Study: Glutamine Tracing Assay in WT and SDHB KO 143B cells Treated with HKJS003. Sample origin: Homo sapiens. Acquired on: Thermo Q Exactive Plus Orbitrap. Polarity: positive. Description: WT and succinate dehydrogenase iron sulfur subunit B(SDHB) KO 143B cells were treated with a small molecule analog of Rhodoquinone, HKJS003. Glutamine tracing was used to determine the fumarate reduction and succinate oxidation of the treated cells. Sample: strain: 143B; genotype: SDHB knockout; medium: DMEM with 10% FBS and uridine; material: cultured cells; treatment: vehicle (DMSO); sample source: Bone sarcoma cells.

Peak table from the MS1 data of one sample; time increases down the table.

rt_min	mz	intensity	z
5.21	140.037	8.9e4	-
5.21	405.200	6.3e4	-
5.21	456.186	5.0e4	-
5.21	560.471	4.5e4	-
5.21	155.118	4.4e4	-
5.21	266.054	4.3e4	-
5.21	228.196	4.1e4	-
5.21	126.128	3.9e4	-
5.21	78.956	3.9e4	-
5.21	161.022	2.8e4	-
5.21	439.382	2.8e4	-
5.23	250.080	1.8e5	-
5.23	251.077	1.2e5	-
5.23	159.028	7.7e4	-
5.23	267.051	3.6e4	-
5.23	149.082	3.0e4	-
5.26	72.081	3.5e5	-
5.26	229.095	8.1e4	-
5.26	172.097	6.8e4	-
5.26	118.091	5.8e4	-
5.26	130.164	5.7e4	-
5.26	186.004	4.0e4	-
5.26	286.090	3.5e4	-
5.26	159.100	3.3e4	-
5.26	146.027	3.3e4	-
5.26	351.330	3.0e4	-
5.26	235.090	2.9e4	-
5.26	343.131	2.6e4	-
5.28	192.090	8.6e4	-
5.28	216.059	7.8e4	-
5.28	253.056	5.6e4	-
5.28	186.076	4.5e4	-
5.28	377.229	4.1e4	-
5.28	97.040	3.6e4	-
5.28	234.185	3.5e4	-
5.30	262.165	4.0e5	1
5.30	358.227	8.9e4	-
5.30	685.204	5.4e4	-
5.30	286.238	5.1e4	-
5.30	190.050	4.1e4	-
5.30	101.116	3.8e4	-
5.30	228.123	3.4e4	-
5.30	138.055	3.1e4	-
5.33	210.114	3.1e5	-
5.33	112.087	2.5e5	-
5.33	111.056	1.9e5	-
5.33	203.103	9.5e4	-
5.33	253.156	8.9e4	-
5.33	475.321	8.4e4	-
5.33	217.119	5.0e4	-
5.33	263.133	4.8e4	-
5.33	297.242	4.5e4	-
5.33	170.129	3.8e4	-
5.33	157.061	3.5e4	-
5.33	96.064	3.3e4	-
5.33	556.442	3.0e4	-
5.35	148.097	3.3e5	-
5.35	146.060	9.9e4	-
5.35	774.636	8.5e4	-
5.35	127.123	7.8e4	-
5.35	744.589	4.8e4	-
5.35	122.085	3.4e4	-
5.37	192.066	4.5e5	-
5.37	222.116	2.4e5	-
5.37	94.066	2.3e5	-
5.37	107.967	1.9e5	-
5.37	183.113	1.7e5	-
5.37	132.113	1.5e5	-
5.37	370.234	1.3e5	-
5.37	236.124	1.3e5	-
5.37	175.087	1.2e5	-
5.37	132.085	1.1e5	-
5.37	732.553	1.1e5	1
5.37	261.043	8.2e4	-
5.37	245.150	5.6e4	-
5.37	212.085	4.9e4	-
5.37	187.108	4.7e4	-
5.37	502.410	4.7e4	-
5.37	165.102	4.4e4	-
5.37	321.111	4.2e4	-
5.37	181.122	4.1e4	-
5.37	236.149	4.1e4	-
5.37	263.082	3.8e4	-
5.37	355.129	3.0e4	-
5.40	146.165	5.3e5	-
5.40	144.102	3.6e5	-
5.40	132.109	2.7e5	-
5.40	786.601	2.4e5	1
5.40	194.085	2.4e5	-
5.40	132.117	2.1e5	-
5.40	136.076	1.9e5	-
5.40	132.089	1.6e5	-
5.40	174.125	1.3e5	-
5.40	326.192	1.3e5	-
5.40	132.053	1.3e5	-
5.40	526.432	1.1e5	-
5.40	747.609	1.1e5	1
5.40	329.142	1.1e5	-
5.40	271.072	1.0e5	-
5.40	99.056	9.9e4	-
5.40	133.094	9.8e4	-
5.40	105.045	9.7e4	-
5.40	514.313	9.3e4	-
5.40	148.993	8.3e4	-
5.40	231.074	7.2e4	-
5.40	267.135	6.9e4	-
5.40	150.078	6.5e4	-
5.40	120.045	6.4e4	-
5.40	246.145	6.3e4	-
5.40	734.566	6.2e4	-
5.40	772.621	5.8e4	-
5.40	137.082	5.2e4	-
5.40	75.094	3.3e4	-
5.40	163.087	3.1e4	-
5.40	156.150	3.1e4	-
5.42	203.082	4.4e5	-
5.42	760.585	4.0e5	1
5.42	168.077	3.2e5	-
5.42	154.084	2.2e5	-
5.42	319.116	9.4e4	-
5.42	758.569	9.3e4	-
5.42	416.260	8.7e4	-
5.42	272.070	7.4e4	-
5.42	141.102	6.5e4	-
5.42	139.988	5.6e4	-
5.42	383.218	5.0e4	-
5.42	215.158	4.6e4	-
5.42	377.326	3.5e4	-
5.42	251.981	3.1e4	-
5.45	132.112	1.9e5	-
5.45	341.098	9.1e4	-
5.45	135.103	6.7e4	-
5.45	332.145	6.2e4	-
5.45	209.154	4.8e4	-
5.45	178.127	4.4e4	-
5.45	153.091	3.8e4	-
5.47	132.095	2.5e5	-
5.47	746.605	2.4e5	-
5.47	335.106	1.5e5	-
5.47	132.086	1.4e5	-
5.47	262.111	1.0e5	-
5.47	94.046	7.4e4	-
5.47	319.055	6.1e4	-
5.47	161.096	6.0e4	-
5.47	98.061	5.2e4	-
5.47	195.138	4.1e4	-
5.47	152.082	3.8e4	-
5.49	124.087	5.5e5	1
5.49	177.063	1.2e5	-
5.49	158.081	9.0e4	-
5.49	227.139	8.8e4	-
5.49	130.066	4.4e4	-
5.49	813.685	4.3e4	-
5.49	190.032	2.8e4	-
5.52	152.057	2.5e5	-
5.52	135.067	1.0e5	-
5.52	165.086	7.6e4	-
5.52	164.070	6.2e4	-
5.52	348.174	5.9e4	-
5.52	217.118	5.2e4	-
5.52	217.092	5.1e4	-
5.52	103.087	5.1e4	-
5.52	151.087	4.4e4	-
5.52	210.196	3.9e4	-
5.54	85.029	1.6e5	-
5.54	131.086	9.3e4	-
5.54	179.100	7.4e4	-
5.54	129.066	6.9e4	-
5.54	250.094	6.0e4	-
5.54	88.058	5.7e4	-
5.54	174.149	5.6e4	-
5.54	120.066	4.6e4	-
5.54	201.087	4.5e4	-
5.57	208.085	4.1e5	-
5.57	167.093	3.9e5	-
5.57	72.081	3.8e5	-
5.57	121.081	3.7e5	-
5.57	76.076	2.7e5	-
5.57	167.087	2.3e5	-
5.57	177.090	2.0e5	-
5.57	130.050	1.8e5	-
5.57	271.166	1.8e5	-
5.57	198.087	1.5e5	-
5.57	225.111	1.1e5	-
5.57	277.200	9.0e4	-
5.57	163.073	8.6e4	-
5.57	113.071	8.6e4	-
5.57	248.104	7.4e4	-
5.57	758.222	7.2e4	-
5.57	313.176	7.1e4	-
5.57	139.087	6.2e4	-
5.57	88.052	5.8e4	-
5.57	120.084	3.8e4	-
5.59	219.098	3.1e5	-
5.59	152.057	2.5e5	-
5.59	241.079	2.5e5	-
5.59	247.087	2.3e5	-
5.59	162.076	1.7e5	-
5.59	200.049	1.3e5	-
5.59	135.060	9.4e4	-
